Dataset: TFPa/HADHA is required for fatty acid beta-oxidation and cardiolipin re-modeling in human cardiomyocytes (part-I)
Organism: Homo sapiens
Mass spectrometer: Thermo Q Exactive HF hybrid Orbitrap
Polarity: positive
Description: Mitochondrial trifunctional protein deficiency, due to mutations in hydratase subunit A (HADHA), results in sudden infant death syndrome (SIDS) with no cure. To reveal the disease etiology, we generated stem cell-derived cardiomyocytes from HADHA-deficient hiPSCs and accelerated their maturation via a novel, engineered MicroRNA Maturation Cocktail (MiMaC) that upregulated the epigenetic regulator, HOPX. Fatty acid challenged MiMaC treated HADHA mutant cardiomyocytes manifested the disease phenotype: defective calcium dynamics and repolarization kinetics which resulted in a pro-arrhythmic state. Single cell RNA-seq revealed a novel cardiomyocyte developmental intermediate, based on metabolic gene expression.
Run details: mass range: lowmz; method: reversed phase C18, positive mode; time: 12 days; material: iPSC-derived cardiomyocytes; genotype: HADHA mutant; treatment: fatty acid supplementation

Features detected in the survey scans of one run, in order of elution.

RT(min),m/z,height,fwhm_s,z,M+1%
1.76,464.3135,1.3e6,3,1,24
1.76,486.2956,3.6e5,3,1,24
1.77,187.0575,3.4e5,145,-,-
1.77,452.3732,1.4e6,3,1,28
1.78,156.1131,7.8e5,35,-,-
1.79,414.3575,8.1e5,3,1,29
1.80,163.1328,2.8e6,14,-,-
1.80,600.4680,2.5e5,3,1,37
1.81,556.4416,3.0e5,3,1,34
1.82,131.1623,6.5e5,7,-,-
1.82,512.4154,4.0e5,3,1,30
1.83,468.3893,3.9e5,2,1,31
1.83,424.3630,3.8e5,2,1,24
1.83,360.3622,3.6e5,3,1,33
1.84,452.3732,1.6e6,3,1,27
1.84,336.3107,3.4e5,2,1,15
1.84,380.3366,2.2e5,3,-,-
1.90,524.3710,2.3e6,3,1,31
1.93,401.2661,3.3e6,3,1,25
1.93,426.3576,1.6e6,3,1,24
1.93,156.1131,7.8e5,8,-,-
1.93,529.3571,4.9e5,3,1,39
1.93,417.2399,2.3e5,3,1,29
1.93,379.2841,2.2e5,3,-,-
1.93,424.3419,2.1e5,3,-,-
1.95,463.1302,2.6e5,3,1,29
1.97,403.3528,2.3e5,3,-,-
1.97,228.1959,2.2e5,3,-,-
1.98,141.0004,2.1e6,18,-,-
1.99,387.0111,2.3e5,3,-,-
2.00,377.2660,4.7e5,3,-,-
2.01,131.1623,6.7e5,4,-,-
2.02,401.2661,1.1e6,3,1,28
2.04,360.3624,7.5e5,2,1,27
2.04,144.9821,2.5e5,57,-,-
2.05,300.2896,4.8e5,3,1,19
2.06,403.3528,2.6e5,3,-,-
2.07,604.3118,4.5e5,3,1,36
2.08,131.0901,4.2e5,3,-,-
2.08,131.0933,2.7e5,3,-,-
2.09,452.3737,2.7e5,3,1,23
2.09,282.2792,2.6e5,3,-,-
2.09,614.3405,2.2e5,3,-,-
2.10,526.4305,3.0e5,5,1,30
2.10,570.4576,2.4e5,5,1,37
2.10,358.3679,1.5e6,3,1,20
2.11,478.3891,6.4e5,3,1,41
2.12,228.1959,2.2e5,3,-,-
2.13,482.3241,3.1e6,3,1,29
2.13,504.3059,8.2e5,3,1,28
2.13,156.1131,8.2e5,12,-,-
2.13,526.2880,5.8e5,3,1,22
2.14,438.3788,3.9e5,6,1,23
2.14,394.3526,3.3e5,5,1,34
2.16,548.3006,1.4e6,5,1,37
2.16,531.2740,1.3e6,4,1,37
2.16,618.3788,8.0e5,4,1,43
2.16,576.3321,6.5e5,5,1,43
2.16,632.3945,2.4e5,4,1,40
2.17,131.1624,7.9e5,9,1,5
2.17,369.3838,3.6e5,3,1,28
2.19,314.3416,5.7e5,3,1,22
2.21,403.3528,3.6e5,3,1,26
2.21,526.4311,2.9e5,3,-,-
2.21,200.1644,2.3e5,3,-,-
2.22,550.3867,6.0e5,4,1,28
2.22,650.4391,2.8e5,6,1,37
2.22,326.3052,2.6e5,5,1,27
2.22,385.3785,2.5e5,3,1,29
2.23,482.4049,4.8e5,3,1,27
2.24,438.3787,7.2e5,3,1,30
2.25,410.2623,1.2e6,3,1,28
2.25,387.2793,8.5e5,3,1,30
2.25,394.3526,7.5e5,3,1,21
2.26,163.1328,2.7e6,22,-,-
2.26,350.3263,5.6e5,3,1,22
2.26,256.2634,4.4e5,3,1,15
2.27,312.3624,4.5e5,3,1,18
2.27,403.2819,3.2e5,2,-,-
2.29,129.1022,4.3e5,17,-,-
2.31,454.3891,1.9e6,3,1,29
2.32,424.2634,1.3e6,3,1,29
2.32,452.2948,4.0e5,3,1,47
2.33,135.0838,2.2e5,9,-,-
2.35,508.3760,4.1e5,4,1,28
2.35,269.2263,1.5e6,3,1,26
2.35,286.2290,1.1e6,4,1,19
2.37,430.3889,2.3e5,3,1,25
2.39,353.2661,7.3e5,3,1,19
2.42,510.3915,3.4e5,4,-,-
2.43,141.0004,2.6e6,31,-,-
2.43,488.3109,6.0e5,4,1,26
2.43,510.2929,3.1e5,4,1,28
2.45,466.3291,2.4e6,3,1,25
2.46,408.2929,3.0e6,3,1,26
2.46,738.4257,2.9e6,2,1,38
2.46,681.3430,1.4e6,3,-,-
2.46,131.1623,8.1e5,4,-,-
2.46,710.3947,6.6e5,2,1,40
2.46,282.2791,5.9e5,3,1,15
